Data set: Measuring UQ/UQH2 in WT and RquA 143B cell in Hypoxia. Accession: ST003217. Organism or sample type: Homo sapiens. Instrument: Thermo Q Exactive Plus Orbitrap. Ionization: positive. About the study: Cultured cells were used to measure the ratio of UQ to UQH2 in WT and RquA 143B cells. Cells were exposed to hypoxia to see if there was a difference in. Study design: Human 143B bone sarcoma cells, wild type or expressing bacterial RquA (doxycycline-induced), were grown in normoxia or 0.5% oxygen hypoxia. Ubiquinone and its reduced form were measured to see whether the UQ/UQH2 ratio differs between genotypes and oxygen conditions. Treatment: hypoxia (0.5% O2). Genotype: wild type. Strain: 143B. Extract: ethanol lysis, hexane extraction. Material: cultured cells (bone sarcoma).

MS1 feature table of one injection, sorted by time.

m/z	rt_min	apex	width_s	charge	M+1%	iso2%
616.635	2.70	5.9e4	3	1	27	-
600.606	2.70	4.0e4	4	-	-	-
630.627	2.70	1.5e5	6	-	-	-
601.522	2.70	6.0e4	1	-	-	-
628.527	2.70	7.1e4	1	-	-	-
731.587	2.70	6.3e4	2	-	-	-
780.055	2.70	5.3e4	4	-	-	-
828.689	2.70	4.6e4	1	-	-	-
760.809	2.71	9.9e4	1	1	47	-
889.558	2.71	3.9e4	1	-	-	-
787.072	2.71	3.4e4	6	-	-	-
791.558	2.71	8.9e4	2	-	-	-
851.685	2.71	5.9e4	3	-	-	-
849.654	2.72	4.0e4	7	-	-	-
829.697	2.72	3.9e4	3	-	-	-
828.548	2.72	5.5e4	4	-	-	-
786.299	2.72	4.6e4	1	-	-	-
889.570	2.72	4.1e4	1	-	-	-
851.667	2.72	3.7e4	1	-	-	-
765.600	2.72	4.5e4	2	-	-	-
678.511	2.73	3.6e4	3	-	-	-
805.565	2.73	3.9e4	7	-	-	-
765.588	2.73	4.4e4	2	-	-	-
888.555	2.73	4.1e4	2	-	-	-
802.647	2.74	1.4e5	4	-	-	-
865.657	2.74	4.6e4	2	-	-	-
760.808	2.74	9.9e4	4	1	47	-
761.875	2.74	6.4e4	21	-	-	-
866.680	2.74	6.0e4	11	-	-	-
804.561	2.74	5.3e4	3	-	-	-
746.883	2.74	5.3e4	4	-	-	-
865.643	2.74	3.9e4	1	-	-	-
720.686	2.74	4.4e4	1	-	-	-
828.669	2.75	3.8e4	2	-	-	-
788.058	2.75	3.6e4	1	-	-	-
854.568	2.75	4.1e4	2	-	-	-
888.559	2.75	4.3e4	3	-	-	-
724.527	2.76	4.8e4	4	-	-	-
889.570	2.76	4.0e4	2	-	-	-
850.538	2.76	3.5e4	1	-	-	-
791.604	2.76	7.7e4	1	-	-	-
845.533	2.76	3.6e4	4	-	-	-
664.446	2.76	7.4e4	0	-	-	-
882.597	2.76	3.3e4	1	-	-	-
611.537	2.77	4.7e4	8	-	-	-
723.596	2.77	6.1e4	4	-	-	-
860.489	2.77	7.3e4	6	-	-	-
611.530	2.77	4.3e4	1	-	-	-
791.621	2.77	7.4e4	1	-	-	-
731.584	2.78	6.5e4	5	-	-	-
604.537	2.78	4.0e4	2	-	-	-
631.623	2.78	7.1e4	1	-	-	-
664.447	2.78	6.6e4	1	-	-	-
601.522	2.78	4.8e4	1	-	-	-
828.547	2.78	5.0e4	4	-	-	-
714.454	2.78	7.9e4	4	-	-	-
804.570	2.79	4.4e4	1	-	-	-
715.471	2.79	4.1e4	4	-	-	-
788.056	2.79	3.4e4	2	-	-	-
802.651	2.79	1.2e5	3	-	-	-
851.688	2.79	5.2e4	2	-	-	-
905.594	2.79	4.9e4	6	-	-	-
866.659	2.79	4.3e4	2	1	72	-
829.692	2.79	3.9e4	3	-	-	-
825.657	2.79	1.1e5	17	-	-	-
729.538	2.79	7.4e4	9	-	-	-
906.599	2.80	5.4e4	35	1	42	-
828.673	2.80	3.9e4	3	-	-	-
630.630	2.80	8.2e4	2	-	-	-
664.447	2.80	7.2e4	1	1	22	-
714.470	2.81	4.8e4	1	-	-	-
791.568	2.81	7.7e4	3	-	-	-
724.530	2.81	4.6e4	4	-	-	-
844.538	2.81	4.8e4	2	-	-	-
828.542	2.81	3.9e4	2	1	64	-
802.644	2.82	1.3e5	3	-	-	-
804.566	2.82	4.9e4	1	-	-	-
888.557	2.82	4.5e4	1	-	-	-
845.538	2.82	3.5e4	5	-	-	-
886.527	2.82	3.7e4	1	-	-	-
861.516	2.82	3.7e4	1	-	-	-
859.588	2.82	3.6e4	6	-	-	-
877.552	2.82	3.6e4	9	-	-	-
781.054	2.82	3.4e4	8	-	-	-
604.538	2.83	4.4e4	10	-	-	-
761.362	2.83	5.9e4	5	-	-	-
889.569	2.83	3.5e4	2	-	-	-
827.698	2.84	7.0e4	13	-	-	-
765.594	2.84	5.3e4	5	-	-	-
804.574	2.84	4.5e4	1	-	-	-
860.512	2.84	6.1e4	2	-	-	-
888.561	2.84	4.2e4	3	-	-	-
760.809	2.84	8.4e4	2	-	-	-
866.680	2.84	6.3e4	8	-	-	-
746.885	2.84	4.4e4	2	-	-	-
761.039	2.84	3.6e4	31	-	-	-
791.569	2.85	7.9e4	2	-	-	-
826.675	2.85	7.9e4	13	-	-	-
804.561	2.85	5.8e4	1	-	-	-
724.531	2.85	4.4e4	3	-	-	-
